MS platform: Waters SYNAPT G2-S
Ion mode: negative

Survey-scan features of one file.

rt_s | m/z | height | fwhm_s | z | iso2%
425 | 497.276 | 1.7e3 | 7 | - | -
425 | 146.961 | 1.1e3 | 45 | - | -
425 | 225.114 | 8.6e2 | 36 | - | -
425 | 549.302 | 6.4e2 | 11 | - | -
425 | 498.266 | 5.6e2 | 10 | - | -
425 | 529.278 | 5.1e2 | 14 | - | -
426 | 394.886 | 2.9e3 | 6 | - | -
426 | 335.101 | 2.3e3 | 6 | - | -
426 | 313.119 | 2.0e3 | 6 | - | -
426 | 269.130 | 1.6e3 | 6 | - | -
426 | 629.296 | 1.1e3 | 10 | 1 | -
426 | 150.002 | 6.6e2 | 9 | - | -
427 | 713.179 | 1.9e3 | 5 | - | -
427 | 396.884 | 1.7e3 | 6 | - | -
427 | 781.167 | 1.2e3 | 5 | - | -
427 | 571.188 | 7.2e2 | 6 | - | -
427 | 567.176 | 4.1e2 | 5 | - | -
427 | 530.288 | 3.5e2 | 21 | - | -
428 | 528.300 | 1.8e3 | 6 | - | -
428 | 181.974 | 8.0e2 | 8 | - | -
428 | 546.249 | 3.7e2 | 19 | - | -
428 | 419.031 | 3.4e2 | 6 | - | -
428 | 398.868 | 3.3e2 | 24 | - | -
430 | 475.266 | 2.7e3 | 4 | - | -
430 | 384.935 | 1.6e3 | 45 | - | -
430 | 555.293 | 1.2e3 | 4 | - | -
430 | 543.254 | 1.2e3 | 5 | - | -
430 | 287.611 | 8.5e2 | 16 | 2 | -
430 | 583.256 | 8.0e2 | 6 | - | -
430 | 421.258 | 5.8e2 | 15 | - | -
430 | 309.100 | 4.0e2 | 12 | - | -
430 | 290.948 | 3.5e2 | 24 | - | -
431 | 637.317 | 2.3e3 | 6 | - | -
431 | 532.289 | 2.0e3 | 3 | - | -
431 | 310.931 | 1.2e3 | 45 | - | -
431 | 492.243 | 4.0e2 | 9 | - | -
431 | 582.880 | 3.9e2 | 44 | - | -
431 | 298.115 | 3.4e2 | 12 | - | -
431 | 165.056 | 3.3e2 | 37 | - | -
432 | 517.317 | 1.5e3 | 5 | - | -
432 | 188.112 | 1.0e3 | 10 | - | -
432 | 300.127 | 8.6e2 | 4 | - | -
432 | 157.012 | 4.4e2 | 66 | - | -
432 | 614.202 | 3.3e2 | 14 | - | -
433 | 519.331 | 9.9e2 | 4 | - | -
433 | 588.896 | 8.1e2 | 27 | - | -
433 | 154.948 | 7.6e2 | 47 | - | -
433 | 505.202 | 7.6e2 | 5 | - | -
433 | 587.319 | 6.4e2 | 7 | - | -
433 | 518.869 | 5.0e2 | 12 | - | -
433 | 533.252 | 4.8e2 | 4 | - | -
433 | 164.927 | 3.9e2 | 19 | - | -
433 | 292.926 | 3.5e2 | 27 | - | -
434 | 267.115 | 9.3e2 | 3 | - | -
434 | 527.267 | 7.3e2 | 5 | - | -
434 | 241.107 | 6.0e2 | 14 | - | -
434 | 545.280 | 4.4e2 | 10 | - | -
434 | 306.918 | 3.4e2 | 13 | - | -
435 | 316.948 | 3.0e3 | 46 | - | -
435 | 295.117 | 1.0e3 | 11 | - | -
435 | 529.282 | 8.9e2 | 14 | - | -
435 | 371.243 | 8.2e2 | 10 | - | -
435 | 227.129 | 7.5e2 | 6 | - | -
435 | 413.218 | 7.4e2 | 4 | - | -
435 | 235.098 | 3.5e2 | 21 | - | -
435 | 608.283 | 3.3e2 | 9 | - | -
436 | 661.356 | 1.3e3 | 5 | - | -
436 | 411.237 | 3.7e2 | 17 | - | -
436 | 791.416 | 3.5e2 | 5 | - | -
437 | 585.271 | 7.4e2 | 4 | - | -
437 | 462.285 | 6.8e2 | 5 | 1 | -
437 | 102.957 | 4.5e2 | 54 | - | -
437 | 656.882 | 3.3e2 | 18 | - | -
437 | 218.982 | 3.3e2 | 65 | - | -
438 | 634.263 | 1.3e3 | 5 | 1 | -
438 | 415.268 | 5.8e2 | 7 | - | -
438 | 545.316 | 4.1e2 | 7 | - | -
439 | 351.217 | 1.9e3 | 6 | - | -
439 | 298.111 | 1.6e3 | 5 | - | -
439 | 197.119 | 1.2e3 | 5 | - | -
439 | 452.922 | 1.1e3 | 45 | - | -
439 | 717.345 | 6.9e2 | 7 | - | -
439 | 181.124 | 5.4e2 | 9 | - | -
439 | 545.274 | 4.5e2 | 10 | - | -
439 | 790.915 | 3.7e2 | 14 | - | -
441 | 367.210 | 3.5e3 | 4 | - | -
441 | 481.207 | 3.0e3 | 5 | - | -
441 | 503.188 | 1.4e3 | 5 | - | -
441 | 539.323 | 9.2e2 | 6 | - | -
441 | 291.163 | 8.1e2 | 6 | - | -
441 | 393.264 | 7.0e2 | 6 | - | -
441 | 435.200 | 6.9e2 | 7 | - | -
441 | 327.219 | 6.9e2 | 4 | - | -
441 | 375.184 | 5.2e2 | 12 | - | -
441 | 283.154 | 4.1e2 | 27 | - | -
441 | 489.245 | 3.5e2 | 24 | - | -
441 | 896.464 | 3.5e2 | 27 | - | -
441 | 330.915 | 3.5e2 | 30 | - | -
441 | 510.286 | 3.4e2 | 8 | - | -
442 | 649.357 | 1.8e3 | 6 | 1 | -
